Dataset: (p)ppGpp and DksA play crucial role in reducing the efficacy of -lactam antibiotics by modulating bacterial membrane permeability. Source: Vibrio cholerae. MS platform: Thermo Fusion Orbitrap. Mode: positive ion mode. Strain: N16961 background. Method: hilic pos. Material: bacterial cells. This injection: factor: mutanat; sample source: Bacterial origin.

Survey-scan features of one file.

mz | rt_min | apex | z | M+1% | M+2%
308.7665 | 6.94 | 1.7e4 | - | - | -
234.8339 | 6.94 | 1.7e4 | - | - | -
420.3190 | 6.94 | 1.6e4 | - | - | -
362.7144 | 6.94 | 1.6e4 | - | - | -
146.1652 | 6.94 | 1.3e4 | - | - | -
81.0530 | 6.94 | 1.0e4 | - | - | -
382.6989 | 6.94 | 8.6e3 | - | - | -
262.7581 | 6.94 | 8.3e3 | - | - | -
84.0809 | 6.94 | 8.2e3 | - | - | -
195.1228 | 6.94 | 8.1e3 | - | - | -
216.2264 | 6.94 | 8.1e3 | - | - | -
184.1445 | 6.94 | 8.1e3 | - | - | -
153.1274 | 6.94 | 7.9e3 | - | - | -
498.6473 | 6.94 | 7.2e3 | - | - | -
446.6968 | 6.94 | 6.8e3 | - | - | -
218.8599 | 6.94 | 6.5e3 | - | - | -
115.0503 | 6.94 | 6.2e3 | - | - | -
180.9785 | 6.94 | 5.9e3 | - | - | -
556.6059 | 6.94 | 5.4e3 | - | - | -
463.1461 | 6.97 | 3.8e4 | - | - | -
286.7844 | 6.97 | 3.2e4 | - | - | -
78.9558 | 6.97 | 2.5e4 | - | - | -
288.7819 | 6.97 | 1.9e4 | - | - | -
287.2217 | 6.97 | 1.4e4 | - | - | -
310.7639 | 6.97 | 1.3e4 | - | - | -
151.0965 | 6.97 | 1.2e4 | - | - | -
249.0635 | 6.97 | 1.2e4 | - | - | -
364.7328 | 6.97 | 1.1e4 | - | - | -
104.9924 | 6.97 | 9.4e3 | - | - | -
142.0350 | 6.97 | 9.2e3 | - | - | -
186.8283 | 6.97 | 8.7e3 | - | - | -
226.8208 | 6.97 | 7.3e3 | - | - | -
546.6530 | 6.97 | 7.1e3 | - | - | -
434.6496 | 6.97 | 7.1e3 | - | - | -
364.7120 | 6.97 | 7.0e3 | - | - | -
366.7306 | 6.97 | 6.9e3 | - | - | -
260.7609 | 6.97 | 6.8e3 | - | - | -
172.1526 | 6.97 | 6.7e3 | - | - | -
236.8317 | 6.97 | 6.7e3 | - | - | -
98.0714 | 6.97 | 6.3e3 | - | - | -
187.1264 | 6.97 | 6.0e3 | - | - | -
324.7404 | 7.00 | 3.1e4 | - | - | -
326.7379 | 7.00 | 2.6e4 | - | - | -
242.7947 | 7.00 | 2.0e4 | - | - | -
290.8004 | 7.00 | 1.8e4 | - | - | -
398.6730 | 7.00 | 1.7e4 | - | - | -
244.7920 | 7.00 | 1.2e4 | - | - | -
250.8652 | 7.00 | 7.1e3 | - | - | -
250.8078 | 7.03 | 8.5e4 | - | - | -
306.7743 | 7.03 | 7.4e4 | - | - | -
316.7857 | 7.03 | 7.1e4 | - | - | -
231.0994 | 7.03 | 6.4e4 | - | - | -
476.7442 | 7.03 | 6.0e4 | - | - | -
388.7200 | 7.03 | 5.1e4 | - | - | -
414.7438 | 7.03 | 4.6e4 | - | - | -
350.7641 | 7.03 | 4.3e4 | - | - | -
234.8400 | 7.03 | 4.2e4 | - | - | -
450.7204 | 7.03 | 4.0e4 | - | - | -
308.7720 | 7.03 | 3.7e4 | - | - | -
168.8622 | 7.03 | 3.0e4 | - | - | -
252.8056 | 7.03 | 2.9e4 | - | - | -
352.7619 | 7.03 | 2.7e4 | - | - | -
338.8319 | 7.03 | 2.6e4 | - | - | -
278.8297 | 7.03 | 2.3e4 | - | - | -
169.0374 | 7.03 | 1.9e4 | - | - | -
586.6536 | 7.03 | 1.6e4 | - | - | -
453.1675 | 7.03 | 1.5e4 | - | - | -
312.8083 | 7.03 | 1.3e4 | - | - | -
196.9523 | 7.03 | 1.2e4 | - | - | -
276.8316 | 7.06 | 8.7e4 | - | - | -
376.7879 | 7.06 | 8.2e4 | - | - | -
474.7650 | 7.06 | 6.7e4 | - | - | -
214.8499 | 7.06 | 4.4e4 | - | - | -
414.7624 | 7.06 | 3.2e4 | - | - | -
378.7860 | 7.06 | 3.2e4 | - | - | -
476.7628 | 7.06 | 2.9e4 | - | - | -
294.9294 | 7.06 | 2.8e4 | - | - | -
136.9593 | 7.06 | 2.8e4 | - | - | -
478.7423 | 7.06 | 2.6e4 | - | - | -
636.7404 | 7.06 | 2.5e4 | - | - | -
289.1412 | 7.06 | 2.4e4 | - | - | -
448.7412 | 7.06 | 2.1e4 | - | - | -
404.7513 | 7.06 | 1.9e4 | - | - | -
116.8909 | 7.06 | 1.9e4 | - | - | -
450.7389 | 7.06 | 1.8e4 | - | - | -
488.8359 | 7.09 | 1.0e5 | - | - | -
412.7645 | 7.09 | 9.7e4 | - | - | -
348.7848 | 7.09 | 9.6e4 | - | - | -
428.7958 | 7.09 | 9.2e4 | - | - | -
266.8392 | 7.09 | 8.9e4 | - | - | -
304.8629 | 7.09 | 8.7e4 | - | - | -
570.7627 | 7.09 | 8.5e4 | - | - | -
432.8512 | 7.09 | 8.4e4 | - | - | -
768.6955 | 7.09 | 8.1e4 | - | - | -
124.9227 | 7.09 | 8.0e4 | - | - | -
456.7907 | 7.09 | 8.0e4 | - | - | -
271.1306 | 7.09 | 7.9e4 | - | - | -
670.7188 | 7.09 | 7.6e4 | - | - | -
474.7835 | 7.09 | 7.1e4 | - | - | -
406.8267 | 7.09 | 6.8e4 | - | - | -
504.8037 | 7.09 | 6.2e4 | - | - | -
138.9195 | 7.09 | 6.0e4 | - | - | -
376.8067 | 7.09 | 5.9e4 | - | - | -
294.8799 | 7.09 | 5.7e4 | - | - | -
350.7826 | 7.09 | 5.6e4 | - | - | -
446.7618 | 7.09 | 5.5e4 | - | - | -
672.7170 | 7.09 | 5.5e4 | - | - | -
474.8023 | 7.09 | 5.3e4 | - | - | -
634.7611 | 7.09 | 5.3e4 | - | - | -
114.8939 | 7.09 | 5.3e4 | - | - | -
608.7184 | 7.09 | 5.2e4 | - | - | -
672.6982 | 7.09 | 5.2e4 | - | - | -
770.6941 | 7.09 | 5.0e4 | - | - | -
408.8243 | 7.09 | 5.0e4 | - | - | -
534.8044 | 7.09 | 4.8e4 | - | - | -
634.7424 | 7.09 | 4.8e4 | - | - | -
278.8661 | 7.09 | 4.7e4 | - | - | -
604.7604 | 7.09 | 4.7e4 | - | - | -
726.7813 | 7.09 | 4.6e4 | - | - | -
516.8125 | 7.09 | 4.6e4 | - | - | -
210.8727 | 7.09 | 4.5e4 | - | - | -
430.7941 | 7.09 | 4.3e4 | - | - | -
506.7831 | 7.09 | 4.1e4 | - | - | -
268.8367 | 7.09 | 3.9e4 | - | - | -
336.8526 | 7.09 | 3.9e4 | - | - | -
770.6747 | 7.09 | 3.8e4 | - | - | -
572.7420 | 7.09 | 3.8e4 | - | - | -
610.7170 | 7.09 | 3.7e4 | - | - | -
79.9899 | 7.09 | 3.6e4 | - | - | -
534.7862 | 7.09 | 3.5e4 | - | - | -
616.7685 | 7.09 | 3.5e4 | - | - | -
462.7934 | 7.09 | 3.2e4 | - | - | -
510.7417 | 7.09 | 3.1e4 | - | - | -
483.0759 | 7.09 | 3.1e4 | - | - | -
434.8300 | 7.09 | 3.0e4 | - | - | -
544.7388 | 7.09 | 2.9e4 | - | - | -
448.7595 | 7.09 | 2.9e4 | - | - | -
606.7394 | 7.09 | 2.5e4 | - | - | -
334.8154 | 7.09 | 1.9e4 | - | - | -
708.6747 | 7.09 | 1.9e4 | - | - | -
364.8163 | 7.09 | 1.5e4 | - | - | -
536.7841 | 7.09 | 1.5e4 | - | - | -
180.8715 | 7.12 | 9.4e4 | - | - | -
140.9365 | 7.12 | 9.4e4 | - | - | -
388.8606 | 7.12 | 8.8e4 | - | - | -
276.8505 | 7.12 | 8.4e4 | - | - | -
336.8715 | 7.12 | 6.1e4 | - | - | -
376.8256 | 7.12 | 5.9e4 | - | - | -
194.9047 | 7.12 | 5.5e4 | - | - | -
322.8747 | 7.12 | 5.3e4 | - | - | -
408.8059 | 7.12 | 4.9e4 | - | - | -
360.8118 | 7.12 | 4.5e4 | - | - | -
806.6510 | 7.12 | 3.6e4 | - | - | -
572.7605 | 7.12 | 3.6e4 | - | - | -
458.7891 | 7.12 | 3.5e4 | - | - | -
526.7729 | 7.12 | 3.5e4 | - | - | -
312.8450 | 7.12 | 3.0e4 | - | - | -
730.7588 | 7.12 | 2.8e4 | - | - | -
464.7910 | 7.12 | 2.3e4 | - | - | -
298.8136 | 7.14 | 4.9e4 | - | - | -
532.9613 | 7.20 | 1.0e5 | - | - | -
168.9460 | 7.20 | 8.8e4 | - | - | -
246.9330 | 7.23 | 8.8e4 | - | - | -
558.9364 | 7.23 | 8.4e4 | - | - | -
142.9481 | 7.23 | 7.9e4 | - | - | -
728.9157 | 7.23 | 7.8e4 | - | - | -
810.9187 | 7.23 | 7.4e4 | - | - | -
615.9121 | 7.23 | 7.0e4 | - | - | -
646.9128 | 7.23 | 6.8e4 | - | - | -
520.9195 | 7.23 | 5.2e4 | - | - | -
750.8974 | 7.23 | 5.1e4 | - | - | -
568.9687 | 7.23 | 5.0e4 | - | - | -
460.9242 | 7.23 | 4.2e4 | - | - | -
756.4591 | 7.26 | 1.0e5 | - | - | -
514.9247 | 7.26 | 9.7e4 | - | - | -
738.9168 | 7.26 | 9.7e4 | - | - | -
972.9458 | 7.26 | 9.1e4 | - | - | -
510.4498 | 7.26 | 8.9e4 | - | - | -
551.4510 | 7.26 | 8.7e4 | - | - | -
80.9480 | 7.26 | 8.5e4 | - | - | -
797.4608 | 7.26 | 8.3e4 | - | - | -
697.9151 | 7.26 | 8.2e4 | - | - | -
760.9329 | 7.26 | 8.0e4 | - | - | -
106.9966 | 7.26 | 7.7e4 | - | - | -
707.9484 | 7.26 | 7.2e4 | - | - | -
567.9488 | 7.26 | 6.9e4 | - | - | -
502.9402 | 7.26 | 6.7e4 | - | - | -
608.9501 | 7.26 | 6.6e4 | - | - | -
931.9442 | 7.26 | 6.3e4 | - | - | -
432.9219 | 7.26 | 6.0e4 | - | - | -
625.9448 | 7.26 | 6.0e4 | - | - | -
779.9185 | 7.26 | 5.8e4 | - | - | -
820.9202 | 7.26 | 5.4e4 | - | - | -
270.9775 | 7.26 | 5.1e4 | - | - | -
640.9397 | 7.26 | 5.1e4 | - | - | -
543.9416 | 7.26 | 4.7e4 | - | - | -
690.9534 | 7.26 | 4.3e4 | - | - | -
624.9308 | 7.26 | 4.2e4 | - | - | -
712.9202 | 7.26 | 3.8e4 | - | - | -
674.4562 | 7.29 | 1.0e5 | 2 | 51 | -
849.9408 | 7.29 | 9.9e4 | - | - | -
596.9274 | 7.29 | 9.3e4 | - | - | -
859.9733 | 7.29 | 9.1e4 | - | - | -
633.4542 | 7.29 | 8.3e4 | 2 | 44 | -
666.9462 | 7.29 | 7.9e4 | - | - | -
517.9905 | 7.29 | 7.6e4 | - | - | -
269.0517 | 7.29 | 7.5e4 | - | - | -
742.9673 | 7.29 | 6.3e4 | - | - | -
328.9542 | 7.29 | 6.2e4 | - | - | -
789.9511 | 7.29 | 6.1e4 | - | - | -
871.9543 | 7.29 | 6.0e4 | - | - | -
410.9569 | 7.29 | 6.0e4 | - | - | -
842.9354 | 7.29 | 5.9e4 | - | - | -
492.9426 | 7.29 | 5.8e4 | - | - | -
598.9903 | 7.29 | 5.1e4 | - | - | -
584.9434 | 7.29 | 5.0e4 | - | - | -
328.9361 | 7.29 | 4.8e4 | - | - | -
794.9234 | 7.29 | 4.3e4 | - | - | -
162.9510 | 7.29 | 4.0e4 | - | - | -
105.0050 | 7.29 | 4.0e4 | - | - | -
354.0093 | 7.29 | 3.9e4 | - | - | -
186.9698 | 7.29 | 3.8e4 | - | - | -
799.9837 | 7.29 | 3.5e4 | - | - | -
268.9435 | 7.32 | 8.9e4 | - | - | -
592.4528 | 7.32 | 8.4e4 | - | - | -
269.0474 | 7.32 | 6.0e4 | - | - | -
830.9522 | 7.32 | 5.8e4 | - | - | -
104.9792 | 7.32 | 5.6e4 | - | - | -
187.0239 | 7.32 | 4.0e4 | - | - | -
187.1451 | 7.32 | 4.0e4 | - | - | -
284.2277 | 7.32 | 3.8e4 | - | - | -
912.9557 | 7.32 | 3.6e4 | - | - | -
469.4482 | 7.32 | 3.1e4 | - | - | -
960.9647 | 7.35 | 8.5e4 | - | - | -
467.1023 | 7.35 | 7.7e4 | - | - | -
215.1254 | 7.35 | 7.1e4 | - | - | -
949.4858 | 7.35 | 6.5e4 | - | - | -
879.4634 | 7.35 | 6.0e4 | - | - | -
731.9565 | 7.35 | 5.9e4 | - | - | -
889.4959 | 7.35 | 5.5e4 | - | - | -
478.9790 | 7.35 | 5.4e4 | - | - | -
553.9743 | 7.35 | 4.8e4 | - | - | -
696.4684 | 7.35 | 4.7e4 | - | - | -
778.4721 | 7.35 | 4.5e4 | - | - | -
502.9714 | 7.35 | 4.5e4 | - | - | -
614.4661 | 7.35 | 4.4e4 | - | - | -
410.9392 | 7.35 | 2.6e4 | - | - | -
989.9866 | 7.38 | 1.0e5 | - | - | -
934.9690 | 7.38 | 9.8e4 | - | - | -
900.9764 | 7.38 | 9.1e4 | - | - | -
908.4845 | 7.38 | 8.9e4 | - | - | -
520.4822 | 7.38 | 8.8e4 | - | - | -
684.4882 | 7.38 | 8.5e4 | - | - | -
590.0031 | 7.38 | 7.7e4 | - | - | -
637.9709 | 7.38 | 7.6e4 | - | - | -
848.4945 | 7.38 | 7.0e4 | - | - | -
970.9976 | 7.38 | 6.9e4 | - | - | -
941.9766 | 7.38 | 6.6e4 | - | - | -
486.9766 | 7.38 | 6.3e4 | - | - | -
269.2551 | 7.38 | 5.7e4 | - | - | -
492.9601 | 7.38 | 5.5e4 | - | - | -
990.4884 | 7.38 | 5.5e4 | - | - | -
924.9390 | 7.38 | 5.3e4 | - | - | -
982.9793 | 7.38 | 5.3e4 | - | - | -
978.5075 | 7.38 | 5.3e4 | - | - | -
568.9796 | 7.38 | 5.2e4 | - | - | -
444.9851 | 7.38 | 5.1e4 | - | - | -
555.0001 | 7.38 | 5.0e4 | - | - | -
649.9521 | 7.38 | 4.8e4 | - | - | -
961.4667 | 7.38 | 4.6e4 | - | - | -
901.4771 | 7.38 | 4.4e4 | - | - | -
322.9702 | 7.38 | 4.3e4 | - | - | -
187.0195 | 7.38 | 4.2e4 | - | - | -
655.4670 | 7.38 | 3.9e4 | - | - | -
104.9815 | 7.38 | 3.7e4 | - | - | -
635.9774 | 7.38 | 3.5e4 | - | - | -
105.0025 | 7.38 | 3.4e4 | - | - | -
434.9843 | 7.38 | 2.9e4 | - | - | -
597.9683 | 7.38 | 2.6e4 | - | - | -
556.0094 | 7.41 | 1.1e5 | - | - | -
766.4910 | 7.41 | 9.2e4 | - | - | -
713.5096 | 7.41 | 8.4e4 | - | - | -
754.5109 | 7.41 | 8.4e4 | - | - | -
672.5074 | 7.41 | 8.3e4 | - | - | -
937.5055 | 7.41 | 8.2e4 | - | - | -
725.4895 | 7.41 | 8.1e4 | - | - | -
925.5252 | 7.41 | 7.9e4 | - | - | -
918.0156 | 7.41 | 7.7e4 | - | - | -
807.4928 | 7.41 | 6.6e4 | - | - | -
268.7398 | 7.41 | 6.5e4 | - | - | -
836.5141 | 7.41 | 5.9e4 | - | - | -
966.5266 | 7.41 | 5.2e4 | - | - | -
959.0169 | 7.41 | 5.2e4 | - | - | -
625.9887 | 7.41 | 4.7e4 | - | - | -
228.9921 | 7.41 | 4.4e4 | - | - | -
877.5151 | 7.41 | 4.4e4 | - | - | -
532.4630 | 7.41 | 4.2e4 | - | - | -
186.8460 | 7.41 | 3.9e4 | - | - | -
705.9999 | 7.41 | 3.8e4 | - | - | -
707.9922 | 7.41 | 3.3e4 | - | - | -
268.9469 | 7.43 | 1.1e5 | - | - | -
269.0548 | 7.43 | 9.9e4 | - | - | -
255.1568 | 7.43 | 8.5e4 | - | - | -
929.9960 | 7.43 | 8.4e4 | 2 | 68 | -
186.9638 | 7.43 | 7.1e4 | - | - | -
268.9578 | 7.43 | 7.0e4 | - | - | -
580.9732 | 7.43 | 6.6e4 | - | - | -
269.0397 | 7.43 | 6.4e4 | - | - | -
187.0267 | 7.43 | 6.1e4 | - | - | -
527.9781 | 7.43 | 5.8e4 | - | - | -
105.0058 | 7.43 | 5.0e4 | - | - | -
269.2582 | 7.43 | 4.8e4 | - | - | -
185.1148 | 7.43 | 3.1e4 | - | - | -
432.8935 | 7.43 | 3.1e4 | - | - | -
660.9646 | 7.46 | 1.1e5 | - | - | -
882.9553 | 7.46 | 1.0e5 | - | - | -
535.4770 | 7.46 | 7.8e4 | - | - | -
298.2433 | 7.46 | 7.4e4 | - | - | -
833.9662 | 7.46 | 7.3e4 | - | - | -
186.3176 | 7.46 | 7.1e4 | - | - | -
617.4799 | 7.46 | 6.9e4 | - | - | -
187.6768 | 7.46 | 6.8e4 | - | - | -
874.9687 | 7.46 | 6.4e4 | - | - | -
658.4817 | 7.46 | 6.2e4 | - | - | -
680.9728 | 7.46 | 4.7e4 | - | - | -
868.9605 | 7.46 | 4.7e4 | - | - | -
273.1672 | 7.46 | 2.5e4 | - | - | -
382.9494 | 7.49 | 9.8e4 | - | - | -
260.9279 | 7.49 | 3.4e4 | - | - | -
332.8949 | 7.52 | 8.2e4 | - | - | -
308.9077 | 7.52 | 4.4e4 | - | - | -
324.9077 | 7.52 | 3.3e4 | - | - | -
78.9558 | 7.55 | 1.1e5 | - | - | -
226.9046 | 7.55 | 6.1e4 | - | - | -
290.8843 | 7.55 | 6.0e4 | - | - | -
146.9256 | 7.55 | 5.0e4 | - | - | -
356.8560 | 7.55 | 3.2e4 | - | - | -
418.8565 | 7.55 | 2.3e4 | - | - | -
282.8971 | 7.55 | 2.2e4 | - | - | -
218.9174 | 7.55 | 2.2e4 | - | - | -
220.9414 | 7.55 | 2.2e4 | - | - | -
502.8390 | 7.55 | 1.9e4 | - | - | -
284.8633 | 7.55 | 1.6e4 | - | - | -
414.8147 | 7.55 | 1.5e4 | - | - | -
396.8746 | 7.55 | 1.4e4 | - | - | -
350.8350 | 7.55 | 1.3e4 | - | - | -
268.9023 | 7.55 | 1.3e4 | - | - | -
542.8573 | 7.55 | 1.3e4 | - | - | -
390.8535 | 7.55 | 1.2e4 | - | - | -
396.8487 | 7.55 | 1.2e4 | - | - | -
564.8396 | 7.55 | 1.1e4 | - | - | -
184.9200 | 7.58 | 9.7e4 | - | - | -
308.8504 | 7.58 | 5.6e4 | - | - | -
242.8786 | 7.58 | 4.8e4 | - | - | -
180.9784 | 7.58 | 2.3e4 | - | - | -
138.9384 | 7.58 | 2.1e4 | - | - | -
300.8372 | 7.58 | 2.0e4 | - | - | -
171.0216 | 7.58 | 2.0e4 | - | - | -
348.8430 | 7.58 | 1.9e4 | - | - | -
348.8688 | 7.58 | 1.7e4 | - | - | -
372.8301 | 7.58 | 1.6e4 | - | - | -
392.8327 | 7.58 | 1.5e4 | - | - | -
244.8708 | 7.58 | 1.5e4 | - | - | -
366.8088 | 7.58 | 1.4e4 | - | - | -
496.8308 | 7.58 | 9.3e3 | - | - | -
430.7887 | 7.58 | 9.1e3 | - | - | -
284.8763 | 7.58 | 7.9e3 | - | - | -
368.8063 | 7.58 | 7.5e3 | - | - | -
266.8657 | 7.61 | 5.3e4 | - | - | -
202.8860 | 7.61 | 2.8e4 | - | - | -
274.2741 | 7.61 | 2.2e4 | - | - | -
350.8481 | 7.61 | 1.8e4 | - | - | -
364.8169 | 7.61 | 1.2e4 | - | - | -
382.7828 | 7.61 | 1.1e4 | - | - | -
268.8638 | 7.61 | 8.9e3 | - | - | -
558.8315 | 7.61 | 7.0e3 | - | - | -
203.2230 | 7.64 | 6.8e4 | - | - | -
324.8244 | 7.64 | 3.4e4 | - | - | -
260.8447 | 7.64 | 2.2e4 | - | - | -
326.8217 | 7.64 | 1.6e4 | - | - | -
262.8417 | 7.64 | 1.0e4 | - | - | -
408.8066 | 7.64 | 1.0e4 | - | - | -
470.8071 | 7.64 | 9.7e3 | - | - | -
340.8556 | 7.64 | 8.9e3 | - | - | -
328.8662 | 7.64 | 8.2e3 | - | - | -
570.7635 | 7.64 | 6.9e3 | - | - | -
220.9145 | 7.64 | 6.8e3 | - | - | -
382.8663 | 7.64 | 6.0e3 | - | - | -
372.3192 | 7.64 | 5.6e3 | - | - | -
180.9040 | 7.67 | 4.5e4 | - | - | -
162.8995 | 7.67 | 3.2e4 | - | - | -
215.2231 | 7.67 | 3.1e4 | - | - | -
127.1231 | 7.67 | 2.1e4 | - | - | -
300.8631 | 7.67 | 1.9e4 | - | - | -
169.0374 | 7.67 | 9.2e3 | - | - | -
384.7802 | 7.67 | 9.1e3 | - | - | -
318.8033 | 7.67 | 9.1e3 | - | - | -
320.8004 | 7.67 | 8.4e3 | - | - | -
196.8700 | 7.67 | 8.1e3 | - | - | -
202.8920 | 7.67 | 8.0e3 | - | - | -
